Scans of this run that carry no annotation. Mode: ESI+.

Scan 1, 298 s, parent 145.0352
145.0350;12 140.0298;2 122.0193;100 121.9663;5 104.0089;3 97.0079;10 84.9602;2 78.9975;7 62.9297;2 60.9871;5

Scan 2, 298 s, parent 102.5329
88.0235;18 79.0183;41 70.0130;15 56.9655;100

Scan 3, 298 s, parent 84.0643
67.0548;3 57.0706;3 56.0502;100

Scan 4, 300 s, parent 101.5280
88.0235;16 79.0183;51 70.0131;18 56.9655;100

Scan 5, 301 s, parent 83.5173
79.2617;15 65.6992;18 56.0501;100 54.0167;15

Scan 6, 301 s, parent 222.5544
199.9964;76 194.9911;14 181.9857;9 176.9804;100 174.9846;5 158.9697;6 97.9917;3 56.9655;6

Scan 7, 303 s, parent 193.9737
176.0700;2 170.9577;2 152.9467;3 135.0439;100 107.0493;18 58.0658;26

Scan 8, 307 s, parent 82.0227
79.0185;5 70.9995;11 67.9183;3 56.9655;100

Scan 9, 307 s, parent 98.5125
56.9655;100

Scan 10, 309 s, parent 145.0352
145.0352;13 122.0193;100 121.9663;6 104.0088;4 97.0079;10 84.9601;2 78.9975;7 62.9297;2 60.9872;4

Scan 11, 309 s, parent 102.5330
88.0234;22 79.0183;46 70.0131;14 56.9655;100

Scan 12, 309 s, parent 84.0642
67.0547;3 57.0705;2 56.0502;100

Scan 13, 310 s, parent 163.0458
163.0456;58 156.0328;5 140.0296;100 139.9820;23 138.0341;7 129.0623;8 122.0193;7 120.0570;3 116.9663;9 105.0337;7 84.9600;6 80.9455;7 57.0706;4 56.9654;4

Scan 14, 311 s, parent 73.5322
70.6160;21 57.0342;43 56.0502;100

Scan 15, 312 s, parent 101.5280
88.0235;16 79.0183;52 70.0131;18 59.0610;2 56.9654;100

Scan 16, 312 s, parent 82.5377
63.0023;22 61.9476;20 56.9653;35 55.0550;100

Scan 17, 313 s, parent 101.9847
88.0234;22 79.0183;49 70.0131;12 56.9655;100

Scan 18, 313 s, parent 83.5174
79.2921;18 72.1122;18 71.7767;23 57.6405;17 56.0503;100 55.0549;20 50.5115;16

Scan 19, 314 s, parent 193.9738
176.0702;2 152.9471;2 135.0440;100 107.0494;19 58.0658;26

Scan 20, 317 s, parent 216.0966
211.0274;5 193.0801;5 193.0172;12 174.0532;3 165.0486;14 92.9501;5 84.9601;3 57.0706;100 56.9654;15

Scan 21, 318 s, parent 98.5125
70.0658;3 56.9655;100

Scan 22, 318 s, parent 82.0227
79.0183;9 65.0423;3 61.0114;3 56.9655;100

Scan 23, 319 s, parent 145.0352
145.0352;14 122.0193;100 121.9662;7 104.0090;4 97.0080;10 78.9976;6 62.9298;3 60.9871;5

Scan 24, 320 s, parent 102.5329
88.0235;16 79.0183;41 70.0132;7 56.9655;100

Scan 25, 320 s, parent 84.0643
74.0094;3 56.0502;100

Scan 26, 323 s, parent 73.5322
57.0342;47 56.0583;14 56.0503;100

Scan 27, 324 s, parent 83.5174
75.9404;50 56.0502;100 55.0551;66

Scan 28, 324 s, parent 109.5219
96.0096;13 90.9478;2 87.0044;100 86.0067;3 77.9993;10 72.9376;5

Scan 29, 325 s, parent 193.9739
170.9579;3 166.0860;2 152.9469;3 135.0441;100 107.0495;17 58.0658;25 56.9655;4

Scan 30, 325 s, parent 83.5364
71.7955;26 66.5870;24 60.2977;24 56.0503;100 55.7776;21

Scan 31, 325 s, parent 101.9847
88.0236;23 79.0184;53 70.0130;13 56.9655;100

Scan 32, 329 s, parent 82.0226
79.0184;5 71.8897;4 56.9655;100

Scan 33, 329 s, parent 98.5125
70.0657;2 56.9655;100

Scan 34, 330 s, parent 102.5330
88.0235;24 79.0183;47 70.0130;11 56.9655;100

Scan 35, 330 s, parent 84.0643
56.0502;100

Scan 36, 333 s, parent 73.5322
71.5827;13 71.1588;9 57.1251;8 57.0342;40 56.0582;20 56.0502;100

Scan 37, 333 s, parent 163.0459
163.0456;59 140.0297;100 139.9820;21 138.0342;8 122.0194;8 116.9663;9 105.0337;8 84.9600;6 80.9456;5

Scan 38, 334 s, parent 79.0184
79.0217;100 75.2152;6 63.9985;39 61.0113;11 59.3831;6 52.8656;5 50.8123;7

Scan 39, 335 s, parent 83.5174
56.0501;100 55.0549;21 50.9958;17

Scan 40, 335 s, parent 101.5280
88.0234;16 79.0183;51 70.0131;16 59.0610;3 56.9654;100

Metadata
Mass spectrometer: Q Exactive Plus
Study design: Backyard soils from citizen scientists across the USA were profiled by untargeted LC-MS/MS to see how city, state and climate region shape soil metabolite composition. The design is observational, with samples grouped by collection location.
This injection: material: backyard soil; method: C18 reverse phase, positive mode, Q Exactive Plus; state: OK; setting: city: Binger; extract: methanol/dichloromethane/ethyl acetate/acetonitrile 1:1:1:1
Dataset: Universtiy of Oklahoma USA soils 2019
